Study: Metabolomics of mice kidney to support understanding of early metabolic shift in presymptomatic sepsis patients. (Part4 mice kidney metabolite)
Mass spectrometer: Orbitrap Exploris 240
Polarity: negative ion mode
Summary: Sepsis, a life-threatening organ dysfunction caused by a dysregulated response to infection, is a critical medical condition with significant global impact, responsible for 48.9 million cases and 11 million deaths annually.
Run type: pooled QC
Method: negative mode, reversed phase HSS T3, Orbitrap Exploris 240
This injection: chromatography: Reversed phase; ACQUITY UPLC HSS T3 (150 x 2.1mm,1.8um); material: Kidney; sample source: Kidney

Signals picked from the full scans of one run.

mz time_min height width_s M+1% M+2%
228.908 8.57 7.1e4 49 - -
203.886 8.58 2.4e5 57 - -
158.908 8.58 2.1e5 57 - -
114.918 8.58 9.9e4 55 - -
482.790 8.58 7.8e4 57 - -
136.902 8.58 6.8e4 45 - -
433.128 8.58 6.0e4 7 - -
207.837 8.59 3.5e5 44 - -
209.834 8.59 1.2e5 38 - -
225.799 8.59 9.1e4 26 - -
228.846 8.60 1.9e5 43 - -
223.901 8.60 1.0e5 9 - -
219.950 8.60 8.5e4 4 - -
180.906 8.60 8.0e4 51 - -
237.873 8.60 7.0e4 38 - -
163.847 8.61 1.4e5 49 - -
150.877 8.61 1.3e5 49 - -
185.845 8.61 7.7e4 15 - -
458.001 8.61 5.9e4 3 - -
238.875 8.62 3.4e5 51 - -
193.877 8.62 1.0e5 61 - -
153.900 8.63 5.9e4 15 - -
170.871 8.64 1.1e5 67 - -
233.861 8.64 9.3e4 54 - -
462.805 8.64 6.3e4 61 - -
524.849 8.65 8.3e4 70 - -
230.843 8.67 1.4e5 44 - -
476.776 8.67 1.0e5 101 - -
238.937 8.68 1.3e5 55 - -
223.901 8.68 1.1e5 5 - -
269.877 8.68 6.9e4 33 - -
201.859 8.68 6.2e4 5 - -
198.932 8.68 6.2e4 32 - -
143.914 8.68 5.7e4 19 - -
191.860 8.69 7.4e4 47 - -
313.239 8.70 2.7e5 3 20 -
458.161 8.70 9.8e4 3 - -
242.887 8.70 8.9e4 53 - -
448.132 8.70 8.8e4 3 - -
289.934 8.71 2.3e5 56 - -
123.902 8.71 2.0e5 57 - -
494.790 8.71 8.2e4 26 - -
226.900 8.71 7.9e4 46 - -
514.893 8.71 6.9e4 44 - -
281.902 8.72 7.6e4 53 - -
201.889 8.73 4.0e5 55 - -
129.867 8.73 1.7e5 51 - -
440.887 8.73 7.6e4 13 - -
219.952 8.74 1.2e5 11 - -
229.874 8.74 9.2e4 57 - -
384.861 8.74 6.1e4 15 - -
223.902 8.75 1.1e5 5 - -
466.816 8.75 6.8e4 12 - -
283.856 8.75 6.0e4 41 - -
192.993 8.76 2.8e5 57 - -
310.931 8.76 1.1e5 65 - -
334.864 8.76 8.3e4 51 - -
498.785 8.78 6.0e4 38 - -
131.944 8.78 5.8e4 29 - -
548.196 8.79 3.1e5 3 - -
392.907 8.79 6.1e4 32 - -
547.204 8.80 3.6e5 6 - -
559.176 8.80 2.6e5 6 56 41
624.215 8.80 2.6e5 6 - -
615.268 8.80 2.4e5 6 - -
609.251 8.80 2.0e5 5 26 -
725.148 8.80 1.5e5 5 161 -
91.513 8.80 1.4e5 3 - -
390.906 8.80 1.1e5 7 - -
300.920 8.80 1.1e5 9 - -
761.197 8.80 1.1e5 6 - -
580.221 8.80 1.0e5 5 - -
683.255 8.80 8.6e4 6 - -
625.223 8.81 4.7e5 5 44 37
494.228 8.81 4.6e5 4 30 -
737.497 8.81 2.7e5 3 - -
265.148 8.81 2.2e5 4 - -
188.942 8.81 2.1e5 5 - -
620.222 8.81 1.8e5 4 44 -
527.275 8.81 1.6e5 5 32 -
469.264 8.81 1.6e5 5 - -
574.144 8.81 1.6e5 5 - -
948.484 8.81 1.5e5 3 - -
703.166 8.81 1.4e5 4 - -
715.200 8.81 1.4e5 5 - -
93.957 8.81 1.2e5 3 - -
557.197 8.81 1.0e5 4 - -
102.827 8.81 1.0e5 3 - -
629.221 8.81 8.8e4 5 - -
611.155 8.81 8.8e4 4 - -
495.267 8.81 7.1e4 5 - -
208.921 8.81 6.5e4 5 - -
705.167 8.81 6.1e4 3 - -
737.150 8.81 5.9e4 4 - -
541.263 8.82 4.3e5 4 25 -
410.299 8.82 4.2e5 4 - -
456.304 8.82 4.0e5 4 - -
496.284 8.82 3.4e5 3 - -
132.868 8.82 3.2e5 5 - -
565.239 8.82 3.2e5 4 31 -
913.587 8.82 3.0e5 4 55 -
421.226 8.82 2.9e5 5 23 -
530.204 8.82 2.9e5 4 43 33
822.611 8.82 2.7e5 3 - -
91.626 8.82 2.6e5 3 - -
553.211 8.82 2.5e5 5 - -
110.976 8.82 2.3e5 3 - -
906.542 8.82 2.2e5 3 - -
134.865 8.82 2.1e5 4 - -
523.289 8.82 2.0e5 3 - -
709.467 8.82 2.0e5 3 - -
131.944 8.82 1.7e5 3 - -
945.521 8.82 1.6e5 3 - -
833.539 8.82 1.4e5 3 - -
157.931 8.82 1.4e5 8 - -
944.516 8.82 1.2e5 4 - -
950.483 8.82 1.2e5 3 - -
935.512 8.82 1.1e5 4 60 -
185.947 8.82 9.6e4 7 - -
569.306 8.82 9.5e4 4 - -
353.200 8.82 9.0e4 3 - -
203.074 8.82 8.6e4 5 - -
136.863 8.82 8.5e4 5 - -
313.165 8.82 7.6e4 5 - -
141.936 8.82 6.9e4 7 - -
657.161 8.83 2.7e5 5 52 42
598.239 8.83 1.6e5 4 - -
572.147 8.83 1.4e5 5 - -
203.087 8.83 1.3e5 5 - -
509.236 8.83 1.2e5 3 - -
501.202 8.83 1.2e5 4 - -
647.206 8.83 1.0e5 6 - -
695.211 8.83 8.8e4 5 - -
217.952 8.83 8.6e4 7 - -
669.161 8.83 8.1e4 4 - -
175.942 8.83 7.7e4 9 - -
793.135 8.83 6.3e4 6 - -
579.218 8.84 2.9e5 5 - -
693.210 8.84 2.6e5 5 - -
455.188 8.84 2.5e5 3 - -
394.152 8.84 1.9e5 3 - -
403.953 8.84 1.7e5 8 36 -
376.891 8.84 1.3e5 8 - -
692.204 8.84 1.1e5 6 - -
616.271 8.84 8.2e4 5 - -
633.226 8.84 7.8e4 5 - -
687.193 8.84 6.8e4 4 - -
569.206 8.85 1.4e5 3 - -
255.929 8.85 1.3e5 9 - -
377.161 8.85 1.2e5 2 - -
549.202 8.85 1.2e5 6 - -
393.250 8.85 9.5e4 3 - -
229.937 8.85 8.0e4 14 - -
115.921 8.86 4.1e5 87 - -
446.161 8.86 1.2e5 3 - -
436.132 8.86 1.1e5 3 - -
367.906 8.86 1.0e5 69 - -
355.158 8.86 6.5e4 4 - -
133.906 8.86 6.3e4 3 - -
223.901 8.89 9.5e4 6 - -
237.873 8.92 6.5e4 12 - -
119.908 8.94 4.6e5 21 - -
379.156 8.94 3.3e5 6 17 -
544.998 8.94 1.8e5 3 49 -
447.144 8.94 1.1e5 7 - -
530.024 8.94 1.1e5 3 - -
225.798 8.94 1.1e5 9 - -
511.962 8.94 1.1e5 3 - -
513.960 8.94 8.3e4 3 - -
525.986 8.94 6.0e4 3 - -
600.007 8.95 9.8e4 3 - -
525.087 8.95 7.8e4 7 - -
518.040 8.95 5.8e4 3 - -
457.099 8.96 8.2e4 6 - -
661.062 8.96 6.5e4 5 - -
396.146 8.97 7.5e4 7 - -
223.901 9.01 1.2e5 7 - -
269.877 9.01 6.2e4 13 - -
133.907 9.02 1.5e5 16 - -
223.901 9.05 8.7e4 3 - -
408.101 9.06 2.0e5 3 - -
398.072 9.06 1.3e5 3 - -
418.130 9.06 1.3e5 3 - -
400.069 9.06 7.3e4 3 - -
410.098 9.06 6.8e4 3 - -
421.188 9.06 6.0e4 3 - -
393.249 9.08 3.8e5 5 19 -
482.138 9.08 1.1e5 6 - -
476.104 9.08 6.5e4 3 - -
508.085 9.08 5.8e4 4 - -
495.115 9.09 2.4e5 4 22 38
459.139 9.09 1.7e5 5 23 -
514.148 9.09 1.5e5 4 - -
550.125 9.09 7.9e4 4 - -
312.836 9.10 1.3e5 18 24 -
443.332 9.15 3.4e5 4 25 -
532.220 9.15 1.7e5 4 24 28
542.249 9.15 1.6e5 4 34 -
522.192 9.15 7.7e4 4 - -
489.214 9.17 1.6e5 4 - -
